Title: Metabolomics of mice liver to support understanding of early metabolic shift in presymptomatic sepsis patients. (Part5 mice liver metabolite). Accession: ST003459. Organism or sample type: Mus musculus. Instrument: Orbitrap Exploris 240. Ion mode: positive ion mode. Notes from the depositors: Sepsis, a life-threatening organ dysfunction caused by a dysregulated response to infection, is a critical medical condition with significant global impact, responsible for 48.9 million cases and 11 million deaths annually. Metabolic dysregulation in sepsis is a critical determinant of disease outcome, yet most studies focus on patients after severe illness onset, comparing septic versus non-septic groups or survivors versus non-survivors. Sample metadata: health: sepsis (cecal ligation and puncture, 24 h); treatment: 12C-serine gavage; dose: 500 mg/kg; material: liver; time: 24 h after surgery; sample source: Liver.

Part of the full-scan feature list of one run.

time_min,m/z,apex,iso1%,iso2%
12.40,331.284,4.4e5,17,-
12.40,313.274,3.8e5,25,-
12.40,385.379,2.4e5,-,-
12.40,183.138,8.5e4,-,-
12.40,244.227,7.9e4,-,-
12.40,243.195,7.9e4,-,-
12.40,619.527,7.6e4,-,-
12.40,609.380,7.3e4,-,-
12.40,282.204,6.5e4,-,-
12.40,397.272,6.0e4,-,-
12.40,89.964,6.0e4,-,-
12.41,289.274,3.0e5,-,-
12.41,438.379,2.8e5,-,-
12.41,313.310,6.4e4,-,-
12.41,380.337,6.1e4,-,-
12.42,369.240,9.4e4,-,-
12.42,119.086,6.7e4,-,-
12.42,113.096,6.4e4,-,-
12.43,439.378,2.4e5,-,-
12.43,554.428,2.2e5,35,-
12.43,394.353,2.1e5,-,-
12.43,377.326,1.1e5,-,-
12.43,135.102,7.2e4,-,-
12.43,440.268,6.7e4,-,-
12.43,504.389,6.5e4,-,-
12.43,150.113,6.1e4,-,-
12.43,88.022,5.8e4,-,-
12.43,573.358,5.8e4,-,-
12.44,427.303,1.9e5,-,-
12.44,326.147,6.6e4,-,-
12.44,143.070,6.1e4,-,-
12.44,387.311,6.0e4,-,-
12.45,333.300,2.5e5,-,-
12.45,350.327,1.7e5,-,-
12.45,287.269,7.8e4,-,-
12.45,359.243,7.6e4,-,-
12.45,230.183,7.3e4,-,-
12.45,253.143,6.8e4,-,-
12.46,89.085,9.3e4,-,-
12.46,131.070,7.5e4,-,-
12.46,187.133,7.0e4,-,-
12.46,369.384,6.9e4,-,-
12.46,195.100,6.3e4,-,-
12.46,187.096,6.1e4,-,-
12.47,123.055,7.4e4,-,-
12.47,103.050,6.6e4,-,-
12.48,348.275,2.7e5,-,-
12.48,137.096,7.3e4,-,-
12.48,206.988,6.0e4,-,-
12.50,136.990,7.3e4,-,-
12.50,469.329,6.8e4,-,-
12.50,445.288,6.8e4,-,-
12.50,513.417,6.3e4,-,-
12.50,177.956,5.9e4,-,-
12.51,431.777,6.5e4,-,-
12.51,472.780,6.2e4,-,-
12.51,144.983,5.8e4,-,-
12.51,199.133,5.8e4,-,-
12.52,510.400,2.1e5,37,-
12.52,189.112,8.4e4,-,-
12.52,279.232,7.2e4,-,-
12.52,225.185,5.8e4,-,-
12.53,495.224,8.1e4,-,-
12.53,315.134,7.9e4,-,-
12.53,619.527,7.8e4,-,-
12.53,297.082,7.3e4,-,-
12.53,538.539,7.0e4,-,-
12.53,207.174,6.9e4,-,-
12.53,469.295,6.9e4,-,-
12.53,85.101,6.1e4,-,-
12.54,323.916,9.6e4,-,-
12.54,193.970,6.2e4,-,-
12.54,343.296,6.2e4,-,-
12.55,152.969,7.2e4,-,-
12.55,347.125,6.9e4,-,-
12.55,543.842,6.9e4,-,-
12.56,365.303,7.1e4,-,-
12.56,267.268,5.6e4,-,-
12.57,579.362,8.6e4,-,-
12.57,127.112,7.3e4,-,-
12.57,804.489,7.3e4,-,-
12.57,181.987,7.1e4,-,-
12.57,565.855,6.5e4,-,-
12.57,229.143,6.2e4,-,-
12.58,600.697,6.8e4,-,-
12.58,320.920,6.7e4,-,-
12.58,282.204,6.3e4,-,-
12.58,529.332,6.1e4,-,-
12.59,466.374,1.5e5,-,-
12.59,278.246,7.4e4,-,-
12.59,246.178,6.6e4,-,-
12.59,717.557,6.6e4,-,-
12.59,614.484,6.0e4,-,-
12.61,470.812,6.3e5,-,-
12.61,483.816,5.8e5,-,-
12.61,294.920,4.5e5,-,-
12.61,507.794,3.6e5,-,-
12.61,502.839,1.6e5,-,-
12.61,325.199,9.3e4,-,-
12.61,631.392,9.3e4,-,-
